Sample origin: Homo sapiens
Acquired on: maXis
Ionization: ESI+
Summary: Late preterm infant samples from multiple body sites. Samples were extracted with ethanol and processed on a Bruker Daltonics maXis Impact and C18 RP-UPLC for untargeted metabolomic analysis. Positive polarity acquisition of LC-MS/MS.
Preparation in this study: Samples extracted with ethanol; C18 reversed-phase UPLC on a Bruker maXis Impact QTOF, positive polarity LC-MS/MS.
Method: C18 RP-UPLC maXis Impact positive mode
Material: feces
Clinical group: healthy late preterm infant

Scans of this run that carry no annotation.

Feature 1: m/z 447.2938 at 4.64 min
105.0342 52
125.0961 49
149.0595 70
179.0016 53
189.1160 48
197.0117 66
215.0213 96
227.1265 96
445.2289 85
447.2945 999

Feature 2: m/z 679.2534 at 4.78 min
337.1060 539
338.1087 115
353.2303 47
365.1367 999
365.1969 22
366.1404 249
367.1458 27
367.2010 28
369.1971 34
387.1997 28

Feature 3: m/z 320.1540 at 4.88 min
107.0499 999
147.0801 75
170.0679 564
179.0738 210
188.0771 266
231.0691 77
233.0846 121
249.0797 217
251.0962 243
267.0902 468

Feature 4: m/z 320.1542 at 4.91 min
107.0496 999
108.0524 92
170.0668 567
179.0720 238
188.0776 232
233.0844 124
249.0806 211
251.0941 284
253.0766 93
267.0902 533

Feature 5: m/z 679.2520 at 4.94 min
285.1005 69
337.1047 507
338.1079 105
351.2146 156
352.2190 32
353.2308 77
365.1362 999
366.1393 190
367.1399 40
387.2056 38

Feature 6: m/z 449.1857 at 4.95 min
124.0869 494
133.0658 429
134.0612 358
150.0551 464
186.0332 199
204.0442 999
216.1391 469
218.1532 307
278.1389 866
449.1838 946

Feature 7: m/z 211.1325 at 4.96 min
77.0403 68
81.0341 71
81.0714 44
95.0499 102
105.0346 999
106.0383 111
107.0489 101
131.0849 100
149.0610 574
150.0620 47

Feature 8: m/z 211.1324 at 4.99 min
77.0399 57
79.0566 49
83.0513 40
91.0554 54
95.0508 138
105.0344 999
106.0376 45
149.0599 368
150.0634 34

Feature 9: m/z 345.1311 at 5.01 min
105.0340 853
106.0379 64
135.0448 160
149.0602 242
163.0751 999
164.0788 115
179.0693 249
180.0751 50
193.1205 50
345.1304 91

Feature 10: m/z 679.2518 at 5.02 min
247.0834 57
332.1063 80
337.1048 523
338.1072 105
351.2130 118
353.2315 54
365.1356 999
366.1399 227
367.1151 111
385.1934 33

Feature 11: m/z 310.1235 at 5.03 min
71.0145 150
86.9897 35
100.0222 167
116.0165 316
118.0318 198
166.9560 999
167.9588 49
168.9534 41
184.9673 99

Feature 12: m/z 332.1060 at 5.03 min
105.0342 232
140.0142 116
149.0598 999
150.0633 72
177.0289 74

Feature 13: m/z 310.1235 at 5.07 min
71.0141 87
93.0723 52
100.0207 105
116.0166 369
118.0321 170
131.0853 54
133.1014 64
147.1171 52
166.9561 999
184.9656 56

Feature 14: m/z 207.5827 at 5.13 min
105.0358 131
138.0336 107
143.0265 197
149.0581 69
152.0305 999
153.0680 78
161.0358 376
181.0662 103
185.0528 304
194.0666 101

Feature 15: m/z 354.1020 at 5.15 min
105.0342 673
107.0484 179
121.0241 266
131.0831 188
137.0576 221
211.0758 700
215.0224 472
247.1314 184
285.0628 348
354.1027 999

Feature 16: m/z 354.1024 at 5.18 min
105.0336 597
107.0863 234
121.0277 400
123.0813 166
131.0843 168
149.0613 385
197.0161 184
211.0664 197
215.0233 245
354.1029 999

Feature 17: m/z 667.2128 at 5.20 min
337.1035 527
338.1057 114
351.2090 28
353.0987 999
353.2263 44
354.1021 169
355.1039 29
622.0282 22

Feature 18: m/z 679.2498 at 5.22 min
337.1039 465
338.1071 114
351.2139 28
353.0983 177
365.1346 999
365.1917 26
366.1378 250
367.1393 39
367.1780 21
369.0932 25

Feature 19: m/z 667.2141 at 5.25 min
227.1406 33
335.1835 48
335.2151 66
337.1039 999
338.1075 173
353.0987 868
354.1029 187
355.1049 29
549.2311 35
609.2518 78

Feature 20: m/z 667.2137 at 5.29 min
169.1005 90
227.1423 203
287.1611 101
337.1038 999
338.1084 168
353.0984 707
354.1024 168
489.2101 104
549.2305 172
609.2504 430

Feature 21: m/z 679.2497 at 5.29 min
335.1872 23
335.2156 34
337.1037 459
338.1061 115
353.0987 135
365.1347 999
366.1390 184
367.1178 24
367.1379 27
387.1662 29

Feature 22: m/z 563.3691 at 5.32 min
227.1253 22
251.1216 16
267.1522 15
445.2517 14
447.2669 43
448.2764 16
461.2803 14
489.2769 18
561.3378 155
563.3723 999

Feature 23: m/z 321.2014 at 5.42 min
95.0871 70
107.0860 66
133.1002 85
149.0596 58
161.0967 85
197.0135 86
215.0227 68
302.1772 55
319.1877 190
321.2026 999

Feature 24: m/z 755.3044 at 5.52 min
195.1150 51
253.1558 108
313.1777 81
515.2219 56
575.2428 74
635.2648 180
636.2708 73
695.2847 418
696.2882 153
755.3069 999

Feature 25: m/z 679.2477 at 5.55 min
337.1034 503
338.1076 64
365.1336 999
365.1939 22
366.1387 195
367.1426 22
385.1862 40
677.4427 23

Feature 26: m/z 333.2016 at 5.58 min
91.0551 21
105.0335 265
106.0368 33
149.0589 999
150.0636 105
197.0095 28
333.2001 28

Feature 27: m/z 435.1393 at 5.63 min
83.0850 45
95.0843 47
105.0331 71
149.0596 169
163.0726 58
215.0189 75
251.1255 49
433.1925 90
433.2568 201
435.1389 999

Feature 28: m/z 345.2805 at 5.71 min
85.0289 999
86.0317 68
105.0333 269
133.0272 41
144.1009 174
149.0591 77
163.0744 265
183.1730 75
285.2048 152
345.2816 104

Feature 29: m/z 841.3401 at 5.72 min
279.1716 51
339.1915 52
399.2102 30
661.2782 54
721.2964 103
722.3067 48
781.3179 321
782.3233 147
783.3292 39
841.3404 999

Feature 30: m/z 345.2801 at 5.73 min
85.0289 999
86.0318 61
105.0330 701
144.1011 127
149.0597 82
163.0741 606
164.0762 80
183.1729 79
285.2043 167
345.2804 94

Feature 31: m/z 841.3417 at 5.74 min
279.1711 53
339.1934 62
601.2576 40
661.2820 64
721.2985 107
722.3007 46
781.3194 315
782.3247 115
783.3243 38
841.3410 999

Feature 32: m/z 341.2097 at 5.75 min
85.0290 267
105.0334 999
106.0361 74
133.0272 52
141.0696 76
143.0818 46
149.0583 108
163.0743 722
164.0768 46
169.0993 44

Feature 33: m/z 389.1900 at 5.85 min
81.0703 85
105.0323 125
107.0859 91
125.0970 80
149.0232 118
153.0904 79
163.0733 133
233.0765 429
387.2367 70
389.1917 999

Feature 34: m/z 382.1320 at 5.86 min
95.0857 69
113.0961 63
123.1151 68
139.1097 83
149.0588 162
149.0942 91
157.1188 86
213.0352 999
335.1462 191
382.1328 298

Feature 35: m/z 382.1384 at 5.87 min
95.0860 69
119.0839 82
123.1168 76
133.1010 86
139.1096 130
149.0594 208
195.0065 140
213.0348 999
335.1427 222
382.1331 410

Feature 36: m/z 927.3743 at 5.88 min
365.2082 30
425.2254 22
426.2342 20
747.3164 32
807.3320 62
808.3401 31
867.3533 247
868.3546 85
869.3597 40
927.3749 999

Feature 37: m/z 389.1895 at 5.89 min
97.1017 93
105.0327 84
125.0958 116
149.0216 153
173.0770 119
233.0768 220
351.1790 81
369.1943 88
387.1732 144
389.1911 999

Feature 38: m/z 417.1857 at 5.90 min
95.0851 86
105.0339 73
107.0857 81
119.0840 669
135.0784 185
149.0582 101
414.3143 67
415.2398 135
415.2973 559
417.1853 999

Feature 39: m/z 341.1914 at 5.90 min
95.0873 46
105.0334 999
106.0360 71
137.0963 64
147.1160 46
163.0736 835
164.0760 74
215.0203 41
285.1265 62
341.1896 420

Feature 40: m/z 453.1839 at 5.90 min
95.0828 63
105.0353 71
119.0884 71
145.0981 51
149.0603 125
149.0965 60
157.0984 53
339.2234 53
453.1845 999

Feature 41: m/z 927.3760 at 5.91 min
305.1870 23
365.2068 31
425.2289 26
747.3139 28
807.3349 79
808.3394 39
867.3552 228
868.3578 104
869.3602 31
927.3753 999

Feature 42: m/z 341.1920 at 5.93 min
105.0331 999
106.0370 53
119.0875 38
121.0997 47
133.0626 39
145.0987 41
163.0737 779
164.0740 65
285.1257 50
341.1893 244

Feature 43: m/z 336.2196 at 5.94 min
93.0703 497
105.0315 396
107.0856 350
149.0581 692
149.0943 327
177.1268 333
197.0116 445
215.0218 333
294.2386 999
336.2227 861

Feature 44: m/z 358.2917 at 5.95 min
85.0288 999
105.0328 311
121.0275 282
144.1007 154
145.1016 41
163.0742 311
179.0689 228
197.1873 49
299.2190 177
358.2929 397

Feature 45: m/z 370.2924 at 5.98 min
85.0288 999
105.0339 130
111.1176 70
144.1003 137
149.0586 314
149.1306 68
159.0758 67
161.0602 113
311.2204 140
370.2910 630

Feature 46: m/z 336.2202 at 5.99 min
105.0331 999
106.0362 81
149.0586 840
150.0617 166
160.9892 94
178.9999 230
197.0103 453
215.0205 671
267.0514 73
285.0615 100

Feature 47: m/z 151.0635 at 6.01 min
77.0394 253
78.0427 27
95.0491 335
96.0525 36
105.0345 999
106.0376 167
149.0585 171

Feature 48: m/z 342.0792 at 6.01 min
105.0331 999
106.0370 76
149.0584 619
150.9827 163
163.0738 187
168.9944 68
195.0077 100
212.9821 146
238.9975 160
283.0236 199

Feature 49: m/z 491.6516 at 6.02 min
105.0332 390
149.0585 609
215.0207 102
285.0620 94
334.0933 999
335.0964 115
371.0771 116
389.0870 95
475.1022 282
476.1056 77

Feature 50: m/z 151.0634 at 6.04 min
77.0394 250
78.0425 30
95.0491 338
96.0524 39
105.0346 999
106.0378 162
149.0584 172

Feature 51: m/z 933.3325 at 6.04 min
469.0431 80
619.2194 999
620.2224 352
621.2211 109
622.2214 23
637.2291 113
638.2326 37

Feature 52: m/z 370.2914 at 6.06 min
85.0285 999
86.0320 52
105.0330 198
121.1015 41
135.1147 67
144.1008 198
149.0582 874
191.1764 67
311.2185 134
370.2923 580

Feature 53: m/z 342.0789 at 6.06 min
105.0332 999
106.0370 72
149.0585 533
150.9825 144
163.0735 179
168.9922 68
195.0078 109
212.9812 149
238.9968 167
283.0232 178

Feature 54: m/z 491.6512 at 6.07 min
105.0330 396
149.0582 624
215.0203 111
285.0611 91
334.0931 999
335.0959 123
371.0765 117
389.0867 92
475.1018 276
476.1047 80

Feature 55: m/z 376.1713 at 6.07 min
105.0329 188
149.0582 999
150.0617 106

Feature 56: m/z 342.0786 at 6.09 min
105.0331 999
106.0361 81
149.0579 536
150.9827 136
163.0733 274
195.0071 66
212.9805 117
230.9916 57
238.9976 141
283.0227 146

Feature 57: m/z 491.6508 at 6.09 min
105.0329 390
149.0582 602
215.0201 113
285.0612 93
334.0929 999
335.0957 112
371.0762 117
389.0861 91
475.1013 280
476.1037 68

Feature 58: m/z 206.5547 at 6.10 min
77.0385 180
95.0477 240
105.0330 999
106.0359 97
116.9985 98
149.0592 59
150.9836 175
160.9885 172
178.9997 450
197.0104 825

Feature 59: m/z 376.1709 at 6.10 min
105.0332 229
149.0579 999
150.0611 111

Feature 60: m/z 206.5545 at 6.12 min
77.0384 190
95.0492 247
105.0341 804
106.0366 74
116.9993 92
150.9837 108
160.9889 172
168.9928 77
178.9978 624
197.0100 999

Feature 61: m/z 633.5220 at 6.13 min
149.0579 999
150.0609 89
151.1102 29
245.2235 53
263.2334 73
281.2447 161
299.2555 117
315.1169 45
334.0935 42
337.1006 85

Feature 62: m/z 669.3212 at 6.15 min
337.1015 127
353.0736 111
355.2107 100
371.2050 180
373.2215 999
374.2243 174
389.2183 71
391.2319 328
392.2313 72
669.3214 197

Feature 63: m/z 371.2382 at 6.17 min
85.0291 152
97.0998 137
105.0322 279
107.0858 108
125.0934 166
149.0585 999
161.0580 105
245.0637 117
263.0767 105
371.2402 114

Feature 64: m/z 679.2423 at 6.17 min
337.1001 507
338.1032 115
363.1155 22
365.1308 999
366.1341 228
367.1368 31
677.4359 31

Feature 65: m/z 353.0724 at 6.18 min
105.0336 124
107.0848 36
121.0999 33
147.1157 48
149.0573 103
197.0099 84
215.0193 49
233.0748 999
234.0754 101
351.2062 58

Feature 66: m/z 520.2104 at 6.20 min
99.0425 25
105.0325 108
149.0578 999
150.0613 92
193.0827 57
333.0883 25
337.1242 32
517.3737 22

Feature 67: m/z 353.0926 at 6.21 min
105.0335 133
149.0562 68
197.0090 55
215.0200 70
233.0751 999
234.0779 112
278.2492 40
296.2463 41
351.2101 89
353.0963 60

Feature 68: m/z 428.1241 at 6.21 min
105.0328 857
149.0567 466
163.0257 187
197.0094 211
215.0188 411
229.1395 223
245.0307 213
263.0422 381
271.0694 999
285.0603 370

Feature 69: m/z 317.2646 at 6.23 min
105.0327 377
106.0355 30
149.0577 999
150.0615 101

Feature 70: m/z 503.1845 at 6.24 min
105.0324 163
149.0577 999
150.0610 109
163.0748 31
193.0828 32
282.0796 77
285.0615 32
373.2184 22

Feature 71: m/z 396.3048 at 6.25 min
85.0280 957
95.0851 83
105.0331 72
133.0992 110
144.0997 206
149.0572 145
217.1913 100
355.2112 99
373.2218 94
396.3055 999

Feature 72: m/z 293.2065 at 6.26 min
95.0476 92
105.0703 30
121.0639 28
137.0931 24
145.0988 27
151.1096 192
163.1090 24
165.1261 53
275.1966 33
293.2063 999

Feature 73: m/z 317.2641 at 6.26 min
105.0327 389
106.0359 30
149.0577 999
150.0609 105

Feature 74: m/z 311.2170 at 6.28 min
95.0847 23
105.0330 497
149.0575 999
293.2069 272
294.2107 51

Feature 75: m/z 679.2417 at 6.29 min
337.0998 467
338.1031 127
365.1306 999
366.1339 225
367.1375 40

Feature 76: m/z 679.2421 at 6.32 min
337.0993 466
338.1030 94
365.1305 999
366.1334 228
367.1357 22

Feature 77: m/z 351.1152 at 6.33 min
105.0321 168
121.0987 53
133.0972 76
149.0567 160
197.0069 91
215.0207 77
312.1830 53
351.1152 999

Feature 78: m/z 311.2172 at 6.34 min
81.0704 22
93.0709 23
95.0479 24
105.0323 449
107.0848 22
149.0576 999
236.2336 27
293.2062 254
294.2117 41

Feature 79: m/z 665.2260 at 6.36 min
337.0996 674
338.1027 134
351.1150 999
352.1183 199
353.1220 27

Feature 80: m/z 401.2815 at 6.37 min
105.0329 11
149.0564 16
163.0710 8
197.0089 9
215.0154 8
271.0634 7
289.0783 12
345.1388 57
399.3047 11
401.2818 999

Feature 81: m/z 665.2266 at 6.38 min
337.0993 739
338.1025 156
351.1148 999
352.1176 205
353.1220 31

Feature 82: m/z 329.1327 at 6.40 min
105.0328 277
119.0475 409
120.0509 22
149.0577 999
150.0623 54
163.0729 532
164.0769 60

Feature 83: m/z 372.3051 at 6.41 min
85.0283 999
86.0313 45
95.0854 31
105.0326 39
144.1000 142
149.0577 97
211.2026 44
313.2328 135
314.2366 33
372.3058 541

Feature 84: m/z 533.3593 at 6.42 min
105.0313 10
149.0576 19
163.0715 6
193.0840 5
415.2717 11
530.3489 14
531.3574 105
533.3595 999

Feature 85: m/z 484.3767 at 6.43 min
85.1015 361
89.0596 732
133.0827 999
149.0552 666
280.2567 286
312.2474 267
327.1944 269
401.2953 354
419.3071 312
447.2988 324

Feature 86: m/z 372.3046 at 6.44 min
85.0285 999
86.0327 41
105.0312 63
144.1007 172
149.0571 146
150.0616 28
163.0753 42
211.2010 87
313.2312 203
372.3051 633

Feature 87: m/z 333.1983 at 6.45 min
105.0326 324
106.0369 27
149.0571 999
150.0593 125
197.0061 27
215.0180 61
333.1987 51

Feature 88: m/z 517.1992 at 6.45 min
105.0325 109
113.0581 33
149.0574 999
150.0606 109
193.0822 62

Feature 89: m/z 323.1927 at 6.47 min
109.0038 111
136.9977 999
138.0007 31
155.0083 147
211.0693 51

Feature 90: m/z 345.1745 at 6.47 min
91.0542 61
105.0325 999
106.0369 91
129.0704 58
163.0729 813
164.0744 95
215.0396 85
233.0511 151
289.1118 389
345.1747 760

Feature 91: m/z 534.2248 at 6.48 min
105.0326 90
113.0569 21
149.0572 999
150.0606 121
193.0822 81
347.1016 22
351.1378 29
531.3555 56
532.3569 28

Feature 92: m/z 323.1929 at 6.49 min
109.0036 117
136.9976 999
138.0005 34
155.0085 130
167.0822 38
195.0753 34
211.0697 48
223.0703 63
251.0669 23

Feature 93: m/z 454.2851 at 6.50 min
105.0320 50
109.0990 42
137.0920 36
147.1158 46
149.0584 135
282.2737 156
283.2786 41
313.2696 999
314.2733 249
451.2196 37

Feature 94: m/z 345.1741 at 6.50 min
81.0689 48
105.0323 999
106.0358 63
163.0726 855
164.0765 112
169.0983 39
215.0392 50
233.0501 38
289.1118 184
345.1743 373

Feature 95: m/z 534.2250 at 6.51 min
105.0333 77
113.0592 31
149.0574 999
150.0599 125
193.0824 83
347.1004 29
351.1368 22
531.3570 154
532.3593 63

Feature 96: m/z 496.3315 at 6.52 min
86.0958 47
104.1058 233
124.9977 61
184.0700 999
185.0732 54
258.1053 23
313.2670 42
478.3195 41
496.3312 185

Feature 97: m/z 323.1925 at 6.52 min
98.9836 274
109.0038 153
136.9976 999
138.9765 308
155.0079 96
156.9863 494
167.0828 154
195.0774 184
223.0715 277
251.0656 68

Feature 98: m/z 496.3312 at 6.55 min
86.0958 51
104.1059 244
124.9977 70
184.0701 999
185.0733 68
258.1046 27
313.2698 40
478.3224 33
496.3304 163

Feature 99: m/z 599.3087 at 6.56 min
81.0713 34
98.9827 41
155.0084 130
261.0363 40
261.1062 80
265.2484 70
335.0672 51
339.2834 999
340.2880 218
365.1301 70

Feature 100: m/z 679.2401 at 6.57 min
335.1834 24
337.0984 999
338.1016 200
339.1043 26
353.1929 25
365.1294 599
366.1332 140
367.1348 20

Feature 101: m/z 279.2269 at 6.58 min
67.0544 220
79.0538 173
81.0695 814
93.0672 179
95.0849 999
107.0840 308
109.0995 322
131.0842 226
197.0077 244
215.0185 191

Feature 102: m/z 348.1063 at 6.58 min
105.0324 999
106.0348 169
124.1093 118
136.0500 394
149.0569 285
163.0728 202
164.0762 194
165.0778 124
197.0097 202
215.0175 300

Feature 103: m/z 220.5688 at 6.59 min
95.0485 145
105.0326 747
106.0360 88
150.9806 267
160.9890 85
168.9926 148
178.9984 325
197.0085 675
215.0193 999
216.0203 62

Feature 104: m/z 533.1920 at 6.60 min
105.0322 999
163.0724 769
164.0756 94
215.0185 140
362.1212 799
363.1243 100
399.1039 107
503.1289 960
504.1316 304
521.1384 131

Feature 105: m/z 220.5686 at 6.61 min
77.0386 134
95.0504 111
105.0328 590
150.9816 149
160.9881 182
168.9916 93
178.9973 306
197.0081 656
215.0189 999
216.0237 54

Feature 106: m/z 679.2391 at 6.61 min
333.1967 25
335.1826 28
337.0985 999
338.1017 201
339.1046 26
353.1935 22
365.1293 582
366.1328 135

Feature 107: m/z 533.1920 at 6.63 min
105.0321 999
163.0723 756
215.0185 127
362.1211 754
363.1257 110
399.1048 100
503.1285 955
504.1313 314
521.1390 132
531.3516 122

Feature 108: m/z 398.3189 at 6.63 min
85.0283 994
105.0330 80
144.0979 195
149.0556 62
215.0197 44
219.2076 75
237.2180 70
339.2465 122
340.2452 52
398.3195 999

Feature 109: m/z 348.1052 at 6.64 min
105.0325 999
106.0374 145
149.0570 456
160.9874 78
163.0728 230
164.0733 97
165.0769 66
178.9980 223
197.0087 370
215.0178 442

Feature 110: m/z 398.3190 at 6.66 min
85.0280 999
86.0315 48
97.1007 44
105.0322 76
109.0997 41
144.0991 148
215.0154 42
237.2155 72
339.2451 118
398.3189 893

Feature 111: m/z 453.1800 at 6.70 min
89.0585 27
105.0315 61
145.1188 36
149.0567 39
155.0668 97
157.0821 33
163.1287 40
295.0668 45
311.0372 25
453.1791 999

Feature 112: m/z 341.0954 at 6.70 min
105.0321 999
106.0357 70
149.0559 155
150.0599 21
163.0722 929
164.0762 57

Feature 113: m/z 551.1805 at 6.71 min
105.0318 109
149.0568 999
150.0601 103
193.0819 66

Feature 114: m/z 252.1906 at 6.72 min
80.0493 176
94.0629 311
136.1093 146
138.1258 147
150.1248 999
164.1400 643
182.1146 145
206.1858 560
215.0159 155
252.1902 500

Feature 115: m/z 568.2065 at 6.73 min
86.0961 22
105.0320 100
149.0566 999
150.0601 103
193.0812 109
199.1766 53
227.1710 125
233.0712 21
340.2524 62
381.0850 28

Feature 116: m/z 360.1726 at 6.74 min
105.0320 933
106.0352 73
163.0721 999
164.0755 97
178.9981 32
197.0079 64
215.0179 108

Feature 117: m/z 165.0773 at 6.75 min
77.0388 230
78.0421 22
95.0480 318
96.0515 39
105.0334 999
106.0363 150

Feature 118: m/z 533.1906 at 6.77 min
105.0319 855
163.0722 999
215.0179 130
301.1030 267
362.1206 701
381.0935 117
399.1035 488
503.1280 726
504.1313 222
521.1375 280
